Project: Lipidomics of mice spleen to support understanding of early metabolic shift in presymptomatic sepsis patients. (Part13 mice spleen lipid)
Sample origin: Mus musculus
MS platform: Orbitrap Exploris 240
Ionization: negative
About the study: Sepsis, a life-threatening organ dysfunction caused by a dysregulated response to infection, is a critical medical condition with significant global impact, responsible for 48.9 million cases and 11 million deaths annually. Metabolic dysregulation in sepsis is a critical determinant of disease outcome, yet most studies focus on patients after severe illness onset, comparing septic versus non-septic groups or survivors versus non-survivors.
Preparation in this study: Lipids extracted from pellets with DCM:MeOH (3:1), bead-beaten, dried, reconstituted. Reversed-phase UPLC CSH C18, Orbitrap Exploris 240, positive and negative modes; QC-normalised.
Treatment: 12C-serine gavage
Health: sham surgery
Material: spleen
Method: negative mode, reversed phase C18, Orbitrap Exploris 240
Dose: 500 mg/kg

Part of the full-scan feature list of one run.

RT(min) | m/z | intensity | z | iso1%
9.90 | 816.555 | 1.7e5 | 1 | 56
9.91 | 1048.012 | 3.7e5 | 1 | 69
9.91 | 1046.013 | 2.9e5 | 1 | 77
9.91 | 966.112 | 2.1e5 | 1 | 68
9.91 | 1141.153 | 1.1e5 | 1 | 63
9.93 | 690.508 | 4.4e5 | 1 | 46
9.93 | 793.554 | 3.6e5 | - | -
9.93 | 948.593 | 1.4e5 | 1 | 50
9.94 | 1071.166 | 2.9e5 | 1 | 93
9.95 | 1139.154 | 1.4e5 | 1 | 95
9.95 | 968.103 | 1.3e5 | 1 | 67
9.97 | 736.528 | 2.5e5 | 1 | 45
9.97 | 221.889 | 1.3e5 | - | -
9.98 | 219.892 | 1.4e5 | - | -
10.00 | 207.837 | 5.0e5 | - | -
10.00 | 303.939 | 1.4e5 | - | -
10.02 | 209.834 | 1.8e5 | - | -
10.05 | 205.840 | 5.1e5 | - | -
10.06 | 257.819 | 2.3e5 | - | -
10.06 | 297.869 | 1.1e5 | - | -
10.06 | 1083.120 | 1.1e5 | - | -
10.07 | 255.822 | 2.3e5 | - | -
10.08 | 748.528 | 7.1e5 | 1 | 45
10.08 | 1021.183 | 2.3e5 | 1 | 74
10.08 | 1019.181 | 1.7e5 | 1 | 89
10.08 | 1099.197 | 1.4e5 | 1 | 52
10.08 | 223.840 | 1.1e5 | - | -
10.09 | 1097.199 | 1.2e5 | 1 | 97
10.09 | 814.558 | 1.1e5 | - | -
10.09 | 1082.120 | 1.1e5 | - | -
10.10 | 743.139 | 1.7e5 | 1 | 76
10.10 | 1084.120 | 1.1e5 | - | -
10.12 | 984.206 | 1.6e5 | - | -
10.12 | 726.543 | 1.4e5 | 1 | 45
10.14 | 983.205 | 1.4e5 | - | -
10.15 | 985.205 | 1.3e5 | - | -
10.15 | 608.526 | 1.2e5 | 1 | 54
10.16 | 724.528 | 3.6e5 | 1 | 50
10.16 | 772.594 | 2.3e5 | 1 | 41
10.16 | 595.100 | 1.6e5 | 1 | 54
